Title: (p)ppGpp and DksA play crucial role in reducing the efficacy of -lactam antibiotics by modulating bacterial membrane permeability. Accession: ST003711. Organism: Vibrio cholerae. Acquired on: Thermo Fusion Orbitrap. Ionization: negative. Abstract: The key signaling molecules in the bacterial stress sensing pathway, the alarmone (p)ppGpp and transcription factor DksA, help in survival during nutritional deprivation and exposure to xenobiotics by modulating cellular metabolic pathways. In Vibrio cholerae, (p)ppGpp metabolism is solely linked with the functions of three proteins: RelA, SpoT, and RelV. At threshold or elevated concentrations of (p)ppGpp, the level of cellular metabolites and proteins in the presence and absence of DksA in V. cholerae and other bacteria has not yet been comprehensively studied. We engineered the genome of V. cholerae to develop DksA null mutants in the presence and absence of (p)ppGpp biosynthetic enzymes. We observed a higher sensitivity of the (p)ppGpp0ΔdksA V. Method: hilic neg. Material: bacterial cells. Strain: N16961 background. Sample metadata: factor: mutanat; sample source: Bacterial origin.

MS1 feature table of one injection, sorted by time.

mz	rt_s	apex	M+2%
255.8222	76	4.6e4	-
257.8192	76	4.5e4	-
305.1607	76	2.5e4	-
285.2073	76	2.2e4	-
199.1340	76	1.7e4	-
121.9439	76	1.6e4	-
164.0352	76	1.4e4	-
132.9000	76	1.3e4	-
201.1133	76	1.3e4	-
141.0920	76	1.3e4	-
545.2033	76	1.2e4	-
375.2028	76	1.1e4	-
158.9117	76	1.1e4	-
357.7191	76	1.1e4	-
453.2273	76	1.1e4	-
421.2455	76	8.9e3	-
382.8864	76	7.5e3	-
254.9681	76	6.9e3	-
129.9756	76	5.8e3	-
129.0192	78	3.4e4	-
83.0249	78	1.8e4	-
363.2027	78	1.6e4	-
178.0509	78	1.6e4	-
136.0403	78	1.5e4	-
772.5141	78	1.4e4	-
85.0293	78	1.3e4	-
331.1302	78	1.0e4	-
91.0300	78	9.4e3	-
159.0661	78	9.2e3	-
169.8771	78	8.8e3	-
167.8775	78	8.4e3	-
244.9824	78	7.6e3	-
346.9283	78	7.5e3	-
114.0195	78	7.3e3	-
380.8894	78	7.1e3	-
319.1764	78	6.8e3	-
762.4254	79	4.7e4	-
222.0231	79	4.7e4	-
786.4703	79	4.4e4	-
177.0557	79	4.1e4	-
